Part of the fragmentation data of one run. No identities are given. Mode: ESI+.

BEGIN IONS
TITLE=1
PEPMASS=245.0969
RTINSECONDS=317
134.977 10
162.008 8
163.057 7
164.031 5
167.957 7
185.067 5
186.991 6
188.992 7
203.038 12
203.103 13
211.138 3
220.973 12
223.767 2
225.135 11
228.169 8
231.130 15
233.783 3
245.099 100
END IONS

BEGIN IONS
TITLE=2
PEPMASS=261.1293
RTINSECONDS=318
107.073 18
157.042 20
157.162 16
159.972 43
161.011 77
179.021 100
181.011 24
183.101 23
193.124 19
194.996 69
195.109 17
200.138 24
218.037 17
219.025 28
221.079 18
223.089 15
244.108 17
259.108 18
END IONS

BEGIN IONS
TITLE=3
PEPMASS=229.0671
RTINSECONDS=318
97.066 6
121.097 5
149.133 9
186.056 7
200.108 10
229.068 100
END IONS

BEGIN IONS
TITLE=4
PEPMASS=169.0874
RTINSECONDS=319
96.032 46
98.030 26
99.011 18
105.041 96
109.039 22
115.008 29
116.038 20
117.057 16
127.070 26
133.018 94
134.988 19
135.038 17
136.079 21
139.070 16
151.027 100
151.092 14
154.051 13
169.088 13
END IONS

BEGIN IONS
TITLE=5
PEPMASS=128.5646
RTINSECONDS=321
99.033 51
105.041 74
107.019 100
108.039 67
108.061 43
108.955 41
111.046 36
112.074 21
113.964 20
114.021 45
114.044 72
115.007 23
125.057 64
END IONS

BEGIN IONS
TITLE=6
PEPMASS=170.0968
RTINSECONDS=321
90.060 7
93.037 8
115.004 19
117.042 11
127.071 11
128.075 9
133.015 8
135.031 7
136.072 10
137.006 9
151.029 10
153.045 9
153.091 12
168.072 10
170.097 100
END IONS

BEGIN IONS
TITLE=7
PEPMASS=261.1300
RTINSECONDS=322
84.960 16
143.003 16
157.084 7
161.013 23
169.121 9
177.976 7
178.004 8
179.027 39
179.058 10
179.117 9
181.038 7
183.086 8
194.990 12
202.026 13
207.054 6
219.034 21
237.067 10
261.130 100
END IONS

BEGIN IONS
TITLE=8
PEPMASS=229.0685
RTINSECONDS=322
130.979 10
163.027 5
175.154 9
180.017 9
186.980 8
191.071 4
200.111 5
227.100 8
229.068 100
END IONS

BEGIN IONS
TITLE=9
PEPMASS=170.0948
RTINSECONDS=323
109.062 15
115.007 19
117.020 14
118.063 20
129.055 11
133.018 18
135.036 13
136.047 10
137.069 14
151.027 38
153.045 13
170.096 100
END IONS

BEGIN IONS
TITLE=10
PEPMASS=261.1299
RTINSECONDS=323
84.958 19
85.101 11
140.953 12
143.001 28
161.015 48
177.982 13
179.022 59
184.028 10
194.991 45
201.014 13
204.037 10
209.122 11
218.007 11
218.129 32
219.998 10
235.052 10
237.033 14
261.131 100
END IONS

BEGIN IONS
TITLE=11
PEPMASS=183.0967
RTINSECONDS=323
80.992 14
82.028 28
99.004 100
114.882 5
117.013 28
127.095 16
139.060 36
141.034 45
144.992 4
165.005 5
183.094 22
END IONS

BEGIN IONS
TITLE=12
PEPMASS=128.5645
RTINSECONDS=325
96.037 100
105.035 22
107.017 57
114.967 81
END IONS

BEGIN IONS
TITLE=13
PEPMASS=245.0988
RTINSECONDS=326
84.984 9
162.007 7
163.043 8
179.014 5
186.982 6
203.026 7
210.995 9
221.152 10
228.103 7
243.082 5
245.099 100
END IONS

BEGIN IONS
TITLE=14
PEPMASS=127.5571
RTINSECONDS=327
127.050 92
127.104 15
128.049 100
END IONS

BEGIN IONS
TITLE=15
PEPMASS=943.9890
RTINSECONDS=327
171.045 10
269.112 9
427.506 13
544.814 10
654.669 11
671.837 14
682.761 9
746.636 10
772.973 8
797.588 8
822.725 8
853.398 11
863.102 10
872.694 8
895.905 9
910.567 14
912.632 9
943.998 100
END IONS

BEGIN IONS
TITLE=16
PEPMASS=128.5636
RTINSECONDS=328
96.031 67
110.083 88
115.008 100
END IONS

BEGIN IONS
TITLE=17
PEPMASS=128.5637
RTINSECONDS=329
96.529 100
97.993 59
108.063 91
END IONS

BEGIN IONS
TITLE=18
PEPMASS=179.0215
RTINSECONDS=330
84.960 27
117.046 35
137.036 8
142.997 17
145.019 8
155.983 28
163.022 29
177.072 6
179.022 100
END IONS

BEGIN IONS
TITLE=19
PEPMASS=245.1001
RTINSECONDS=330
126.104 7
160.985 4
163.045 6
179.044 7
181.041 7
185.120 6
213.049 6
223.827 2
243.123 10
245.100 100
END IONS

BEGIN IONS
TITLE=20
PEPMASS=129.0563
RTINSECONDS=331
85.063 81
96.033 100
105.035 91
125.052 71
END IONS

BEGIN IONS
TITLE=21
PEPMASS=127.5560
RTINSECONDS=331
96.535 100
113.966 72
120.160 19
END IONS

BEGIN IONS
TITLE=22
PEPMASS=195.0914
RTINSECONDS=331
116.010 29
116.967 30
131.975 19
136.035 29
153.041 31
154.012 32
158.035 18
166.095 34
167.061 31
171.054 23
172.097 48
175.815 5
176.176 30
193.068 31
195.092 100
END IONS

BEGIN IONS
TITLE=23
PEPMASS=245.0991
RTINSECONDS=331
84.967 7
136.073 9
147.052 6
161.055 9
163.044 7
167.133 7
179.027 8
184.125 5
185.009 9
185.157 10
189.116 6
201.978 8
203.031 6
210.007 5
218.039 8
222.149 5
227.206 9
245.098 100
END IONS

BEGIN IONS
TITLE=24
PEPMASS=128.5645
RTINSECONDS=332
107.540 100
108.543 99
END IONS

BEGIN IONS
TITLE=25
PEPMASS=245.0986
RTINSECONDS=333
144.003 17
179.018 12
181.036 14
181.074 3
185.142 15
187.079 10
203.029 12
205.033 9
222.006 11
222.048 5
224.998 4
228.121 14
229.180 4
242.963 3
245.098 100
END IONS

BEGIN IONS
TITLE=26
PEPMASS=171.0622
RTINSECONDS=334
93.056 9
109.050 5
154.940 2
155.956 1
171.062 100
END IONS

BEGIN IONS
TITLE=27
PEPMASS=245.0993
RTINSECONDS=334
127.026 16
161.013 26
171.111 31
187.083 28
189.039 27
191.175 12
203.031 13
214.142 31
245.100 100
END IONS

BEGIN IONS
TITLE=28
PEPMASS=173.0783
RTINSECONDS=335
106.967 6
111.986 18
113.061 8
128.097 7
151.028 13
164.984 7
169.034 9
173.079 100
END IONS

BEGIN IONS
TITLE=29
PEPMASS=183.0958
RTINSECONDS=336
75.050 5
99.003 100
99.084 26
100.991 7
102.093 15
119.013 25
121.117 5
124.075 22
141.053 24
149.126 15
156.137 15
181.044 20
END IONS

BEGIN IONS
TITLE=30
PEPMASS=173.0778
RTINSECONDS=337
114.095 11
131.981 7
133.017 10
151.026 10
157.028 7
173.080 100
END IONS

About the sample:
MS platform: maXis
Method: C18 reverse phase, ESI positive, maXis
Run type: blank
Data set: Shiseido skin samples
Keywords: skin, beauty products
